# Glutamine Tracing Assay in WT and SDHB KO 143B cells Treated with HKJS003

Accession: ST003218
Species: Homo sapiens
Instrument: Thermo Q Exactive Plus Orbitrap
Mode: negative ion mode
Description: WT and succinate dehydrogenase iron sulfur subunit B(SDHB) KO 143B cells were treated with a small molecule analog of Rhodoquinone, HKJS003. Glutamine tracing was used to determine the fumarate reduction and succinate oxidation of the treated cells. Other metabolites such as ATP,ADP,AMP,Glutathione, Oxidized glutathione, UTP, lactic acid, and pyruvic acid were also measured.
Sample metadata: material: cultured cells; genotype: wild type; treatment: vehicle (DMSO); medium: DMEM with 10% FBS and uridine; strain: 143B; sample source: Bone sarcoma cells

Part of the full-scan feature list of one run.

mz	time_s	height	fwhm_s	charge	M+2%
107.049	410	6.5e4	14	-	-
97.028	410	5.9e4	22	-	-
789.234	410	5.4e4	7	-	-
608.162	410	7.8e4	16	1	-
399.097	411	4.0e5	11	1	11
391.155	411	3.1e5	15	-	-
163.039	411	2.3e5	16	-	-
187.108	411	1.8e5	11	-	-
181.063	411	1.3e5	11	-	-
361.141	411	9.0e4	7	1	-
150.055	411	8.4e4	20	-	-
564.185	411	7.5e4	11	-	-
300.026	411	6.4e4	16	-	-
165.019	411	6.4e4	24	-	-
152.001	411	6.3e4	13	-	-
514.225	411	6.2e4	17	-	-
151.060	413	3.7e5	13	-	-
168.077	413	1.8e5	19	-	-
119.049	413	1.2e5	14	-	-
421.079	413	1.1e5	17	1	-
113.060	413	7.7e4	42	-	-
602.154	413	6.8e4	13	1	-
169.123	413	6.0e4	14	-	-
232.925	414	1.7e5	24	-	-
218.022	414	1.1e5	22	-	-
594.211	414	7.7e4	14	-	-
266.048	414	7.3e4	14	-	-
182.073	414	5.5e4	6	-	-
313.931	415	1.1e5	23	-	-
283.069	415	8.5e4	15	-	-
200.173	415	6.2e4	25	-	-
96.976	417	1.7e5	153	-	-
220.046	417	5.8e4	7	-	-
242.041	418	2.6e5	24	1	-
427.087	418	7.6e4	20	-	-
77.968	418	6.0e4	19	-	-
258.015	418	5.6e4	24	-	-
308.013	419	1.1e5	10	-	-
154.946	420	3.5e5	72	-	-
76.003	421	1.9e5	7	-	-
155.036	421	1.5e5	10	-	-
132.019	421	1.4e5	12	-	-
176.057	421	1.2e5	9	-	-
106.036	421	8.4e4	9	-	-
215.093	421	8.2e4	13	-	-
217.084	421	7.2e4	7	-	-
108.032	421	6.8e4	12	-	-
181.051	421	6.3e4	9	-	-
215.057	421	6.1e4	6	-	-
127.039	421	5.9e4	36	-	-
150.001	421	5.5e4	6	-	-
197.057	421	5.4e4	7	-	-
254.105	421	5.3e4	10	-	-
253.121	421	7.2e4	43	-	-
149.046	423	3.9e5	10	-	-
93.008	423	3.8e5	10	-	-
187.062	423	3.7e5	10	-	-
146.071	423	3.6e5	10	-	-
173.046	423	3.4e5	10	-	-
119.024	423	3.3e5	10	-	-
146.035	423	3.1e5	10	-	-
216.089	423	2.9e5	10	-	-
116.024	423	2.9e5	9	-	-
184.062	423	2.8e5	10	-	-
200.094	423	2.7e5	9	-	-
134.071	423	2.6e5	7	-	-
201.078	423	2.6e5	10	-	-
158.046	423	2.5e5	12	-	-
108.056	423	2.5e5	9	-	-
161.082	423	2.4e5	10	-	-
164.046	423	2.3e5	10	-	-
135.055	423	2.2e5	10	-	-
152.046	423	2.2e5	10	-	-
150.030	423	2.2e5	9	-	-
117.020	423	2.1e5	7	-	-
174.067	423	2.1e5	10	-	-
212.094	423	2.0e5	10	-	-
94.003	423	2.0e5	7	-	-
196.062	423	2.0e5	10	-	-
166.061	423	2.0e5	9	-	-
120.019	423	2.0e5	10	-	-
191.057	423	1.9e5	9	-	-
174.078	423	1.9e5	9	-	-
203.093	423	1.8e5	10	-	-
147.030	423	1.8e5	10	-	-
140.046	423	1.7e5	7	-	-
160.062	423	1.7e5	9	-	-
115.014	423	1.7e5	7	-	-
104.024	423	1.6e5	6	-	-
205.073	423	1.6e5	9	-	-
178.061	423	1.5e5	12	-	-
199.062	423	1.5e5	10	-	-
159.030	423	1.5e5	9	-	-
158.071	423	1.4e5	13	-	-
177.041	423	1.4e5	7	-	-
199.073	423	1.3e5	10	-	-
142.040	423	1.3e5	13	-	-
148.062	423	1.2e5	12	-	-
135.019	423	1.2e5	12	-	-
176.046	423	1.1e5	12	-	-
203.057	423	1.1e5	10	-	-
223.074	423	1.1e5	9	-	-
188.094	423	1.1e5	10	-	-
182.047	423	1.1e5	10	-	-
162.030	423	1.0e5	10	-	-
137.046	423	1.0e5	6	-	-
185.046	423	1.0e5	9	-	-
217.073	423	1.0e5	9	-	-
84.019	423	9.8e4	7	-	-
172.051	423	9.6e4	10	-	-
201.089	423	9.6e4	10	-	-
141.030	423	9.2e4	10	-	-
187.073	423	9.2e4	12	-	-
94.040	423	9.2e4	9	-	-
115.029	423	9.2e4	12	-	-
180.077	423	9.2e4	10	-	-
97.003	423	9.1e4	7	-	-
117.045	423	8.9e4	10	-	-
218.068	423	8.9e4	7	-	-
158.054	423	8.5e4	12	-	-
106.044	423	8.4e4	6	-	-
122.967	423	8.2e4	16	-	-
168.041	423	8.2e4	6	-	-
187.081	423	8.0e4	7	-	-
119.035	423	7.9e4	7	-	-
79.029	423	7.9e4	6	-	-
123.030	423	7.8e4	6	-	-
219.089	423	7.7e4	7	-	-
269.116	423	7.5e4	13	-	-
212.057	423	7.3e4	10	-	-
96.044	423	6.7e4	29	-	-
220.007	423	6.6e4	7	-	-
129.030	423	6.4e4	16	-	-
137.071	423	6.3e4	22	-	-
112.003	423	6.0e4	7	-	-
206.046	423	6.0e4	13	-	-
141.020	423	5.9e4	6	-	-
153.066	423	5.9e4	9	-	-
164.057	423	5.6e4	6	-	-
139.975	423	5.5e4	22	-	-
84.027	423	5.3e4	7	-	-
225.089	424	2.6e5	12	1	-
228.089	424	1.9e5	17	-	-
169.051	424	1.6e5	10	-	-
239.105	424	1.5e5	8	-	-
255.100	424	1.5e5	8	-	-
243.100	424	1.4e5	13	-	-
241.084	424	1.4e5	9	-	-
229.084	424	1.3e5	9	-	-
226.073	424	1.2e5	10	-	-
170.046	424	1.2e5	10	-	-
218.104	424	1.1e5	9	-	-
242.105	424	1.1e5	16	-	-
227.105	424	1.0e5	7	-	-
232.084	424	1.0e5	9	-	-
230.068	424	9.2e4	8	-	-
251.105	424	8.0e4	13	-	-
149.054	424	7.8e4	13	-	-
220.084	424	7.6e4	6	-	-
190.062	424	7.6e4	12	-	-
264.101	424	7.3e4	13	-	-
111.044	424	7.1e4	91	-	-
124.039	424	6.9e4	77	-	-
222.078	424	6.9e4	14	1	-
170.072	424	6.8e4	6	-	-
227.068	424	6.7e4	7	-	-
95.060	424	6.0e4	13	-	-
281.116	424	5.8e4	7	-	-
180.957	424	5.7e4	13	-	-
240.100	424	5.6e4	9	-	-
231.100	424	5.6e4	7	-	-
294.111	424	5.3e4	10	-	-
162.959	426	1.7e5	14	-	-
194.939	426	7.5e4	17	-	-
228.932	426	6.7e4	11	-	-
168.049	426	5.7e4	14	-	-
117.068	427	1.4e5	23	-	-
74.992	427	1.2e5	33	-	-
90.932	427	6.2e4	19	-	-
179.071	427	5.3e4	10	-	-
151.039	428	7.1e4	63	-	-
491.233	429	5.3e4	11	1	-
242.052	430	3.8e5	10	-	-
136.051	430	3.7e5	9	-	-
71.013	431	2.9e5	16	-	-
99.044	431	8.1e4	29	-	-
403.556	431	7.7e4	12	2	-
173.117	431	7.2e4	14	-	-
99.008	431	6.4e4	26	-	-
315.094	431	6.1e4	7	-	-
165.019	431	6.0e4	14	-	-
113.023	433	3.3e5	20	-	-
153.016	433	1.1e5	12	-	-
180.989	433	5.9e4	10	-	-
322.083	434	1.1e5	11	-	-
128.971	434	6.4e4	6	-	-
150.001	434	5.2e4	10	-	-
255.822	435	1.4e5	7	-	-
257.819	436	1.4e5	7	-	-
155.070	436	8.1e4	128	-	-
215.042	436	6.9e4	12	-	-
133.065	436	6.8e4	49	-	-
169.086	436	6.3e4	56	-	-
83.013	436	6.0e4	13	-	-
259.816	436	5.1e4	5	-	-
167.836	437	8.7e4	6	-	-
136.862	437	7.3e4	9	-	-
241.084	437	1.0e5	10	-	-
164.038	439	3.6e5	17	-	-
366.109	439	2.8e5	12	-	-
158.046	439	2.2e5	10	-	-
164.835	439	2.1e5	7	-	-
173.092	439	2.0e5	17	-	-
169.833	439	1.5e5	17	-	-
132.019	439	1.2e5	9	-	-
166.012	439	1.2e5	14	-	-
76.003	439	1.2e5	14	-	-
201.801	439	1.1e5	14	-	-
148.062	439	1.0e5	9	-	-
176.057	439	9.5e4	10	-	-
162.030	439	8.6e4	7	-	-
146.046	439	8.1e4	7	-	-
153.030	439	7.8e4	10	-	-
220.084	439	7.6e4	9	-	-
97.028	439	7.6e4	14	-	-
79.029	439	7.5e4	9	-	-
165.005	439	7.4e4	10	-	-
267.100	439	7.4e4	12	-	-
252.101	439	7.3e4	20	-	-
126.019	439	7.3e4	10	-	-
269.116	439	6.9e4	10	-	-
224.980	439	6.6e4	7	-	-
147.055	439	6.3e4	6	-	-
222.078	439	5.9e4	4	-	-
129.030	439	5.8e4	7	-	-
258.100	439	5.3e4	7	-	-
190.062	439	5.2e4	6	-	-
335.050	439	6.2e4	9	-	-
161.045	440	3.7e5	14	-	-
260.980	440	3.5e5	10	1	-
258.982	440	3.1e5	12	1	-
94.003	440	1.8e5	7	-	-
143.034	440	1.4e5	20	-	-
182.046	440	9.4e4	6	-	-
170.832	440	9.3e4	17	-	-
203.057	440	8.8e4	9	-	-
94.040	440	8.0e4	6	-	-
139.014	440	7.2e4	29	-	-
116.042	440	7.2e4	7	-	-
123.030	440	7.2e4	9	-	-
119.946	440	6.6e4	19	-	-
240.089	440	9.9e4	12	-	-
184.062	441	2.8e5	10	-	-
136.891	441	2.5e5	35	-	-
196.062	441	2.3e5	9	-	-
200.094	441	2.3e5	9	-	-
305.045	441	2.2e5	13	-	-
160.062	441	2.1e5	9	-	-
117.020	441	2.0e5	9	-	-
102.055	441	1.9e5	27	-	-
211.073	441	1.8e5	9	-	-
243.100	441	1.4e5	9	-	-
107.037	441	1.4e5	12	-	-
230.105	441	1.3e5	10	-	-
158.072	441	1.2e5	10	-	-
89.013	441	1.2e5	12	-	-
199.073	441	1.2e5	9	-	-
151.062	441	1.2e5	9	-	-
176.046	441	1.2e5	10	-	-
193.073	441	1.1e5	10	-	-
255.100	441	1.1e5	10	-	-
242.104	441	1.0e5	12	-	-
104.024	441	1.0e5	7	-	-
171.831	441	9.8e4	19	-	-
170.046	441	9.7e4	7	-	-
185.046	441	9.5e4	9	-	-
226.073	441	9.5e4	12	-	-
84.019	441	9.3e4	7	-	-
232.084	441	8.9e4	12	-	-
158.054	441	8.8e4	7	-	-
149.035	441	8.7e4	12	-	-
227.069	441	8.3e4	6	-	-
251.105	441	8.0e4	12	-	-
115.029	441	7.7e4	9	-	-
109.003	441	7.6e4	7	-	-
74.961	441	7.2e4	16	-	-
180.077	441	7.1e4	9	-	-
186.067	441	7.0e4	6	-	-
253.085	441	6.7e4	12	-	-
240.100	441	6.6e4	4	-	-
257.116	441	6.6e4	13	-	-
217.073	441	6.4e4	9	-	-
258.837	441	6.2e4	6	-	-
106.036	441	6.2e4	7	-	-
246.100	441	6.1e4	10	-	-
252.838	441	6.1e4	6	-	-
236.799	441	5.7e4	7	-	-
231.088	441	5.7e4	7	-	-
470.083	442	6.6e4	7	-	-
378.098	443	2.1e5	8	1	-
310.062	443	1.4e5	13	-	-
471.080	443	1.2e5	7	1	-
135.894	443	1.2e5	23	-	-
209.787	443	1.1e5	9	-	-
142.040	443	1.1e5	9	-	-
158.846	443	7.1e4	10	-	-
244.084	443	6.9e4	12	-	-
230.801	443	6.2e4	6	-	-
149.054	443	6.1e4	9	-	-
127.039	443	6.0e4	9	-	-
249.090	443	6.0e4	10	-	-
364.954	443	5.7e4	6	-	-
252.884	443	5.3e4	9	-	-
318.010	444	2.2e5	7	-	-
360.011	444	1.7e5	7	-	-
438.985	444	8.8e4	9	-	-
201.088	444	8.6e4	19	-	-
182.929	444	8.5e4	12	-	-
328.169	444	8.4e4	27	-	-
284.115	444	6.2e4	9	-	-
362.957	444	6.2e4	9	-	-
254.882	444	5.6e4	7	-	-
303.002	445	1.4e5	9	-	-
209.934	446	3.8e5	12	-	-
136.877	446	2.2e5	13	-	-
159.905	446	1.1e5	19	-	-
191.019	446	8.9e4	26	-	-
212.928	446	8.1e4	6	-	-
154.880	446	7.0e4	6	-	-
146.862	446	7.0e4	6	-	-
232.094	446	6.4e4	20	-	-
234.803	446	5.2e4	4	-	-
157.907	447	3.9e5	22	-	-
168.831	447	3.5e5	14	-	-
200.806	447	1.2e5	14	-	-
192.051	447	1.0e5	9	-	-
144.865	447	9.2e4	20	-	-
244.167	447	9.1e4	10	-	-
140.872	447	7.5e4	9	-	-
302.990	447	7.5e4	9	-	-
153.868	447	6.8e4	12	-	-
336.899	447	3.1e5	20	-	-
311.912	447	2.6e5	19	-	-
338.966	447	1.2e5	7	-	-
340.963	447	8.7e4	9	-	-
369.128	447	6.1e4	14	-	-
440.873	447	5.9e4	16	-	-
138.874	449	2.1e5	12	-	-
150.886	449	1.7e5	29	-	-
177.859	449	1.1e5	22	-	-
335.903	449	1.0e5	17	-	-
266.804	449	1.0e5	22	-	-
311.094	449	1.0e5	18	-	-
198.808	449	8.5e4	26	-	-
176.057	449	8.2e4	7	-	-
119.060	449	8.0e4	7	-	-
116.003	449	7.8e4	19	-	-
315.905	449	7.6e4	19	-	-
383.143	449	6.7e4	23	-	-
356.916	449	6.2e4	16	-	-
113.060	449	6.0e4	6	-	-
290.906	449	5.7e4	7	-	-
304.016	449	5.4e4	19	-	-
306.077	449	2.0e5	19	-	-
406.903	449	1.6e5	19	-	-
363.023	450	3.1e5	14	1	-
78.958	450	2.9e5	19	-	-
114.030	450	2.5e5	13	-	-
169.097	450	2.5e5	20	-	-
329.923	450	2.2e5	20	-	-
268.801	450	2.0e5	14	-	-
193.013	450	1.7e5	13	-	-
145.061	450	1.6e5	12	-	-
132.945	450	1.3e5	16	-	-
108.039	450	1.1e5	7	-	-
275.936	450	1.0e5	19	-	-
108.056	450	1.0e5	7	-	-
337.899	450	9.7e4	18	-	-
147.030	450	9.5e4	7	-	-
111.055	450	8.2e4	13	-	-
380.906	450	7.7e4	16	1	-
195.010	450	7.1e4	6	-	-
396.866	450	6.3e4	19	1	-
249.024	450	6.1e4	12	-	-
176.082	450	6.1e4	6	-	-
185.046	450	6.0e4	6	-	-
177.041	450	5.8e4	6	-	-
227.070	450	5.7e4	7	-	-
284.775	450	5.5e4	14	-	-
259.921	450	1.4e5	17	-	-
276.932	452	3.8e5	19	-	-
152.883	452	2.1e5	29	-	-
257.925	452	1.9e5	17	-	-
254.939	452	1.6e5	19	-	-
108.901	452	1.5e5	25	-	-
110.925	452	1.0e5	26	-	-
174.946	452	1.0e5	17	-	-
286.047	452	9.9e4	13	-	-
142.040	452	9.1e4	12	-	-
371.009	452	8.4e4	12	-	-
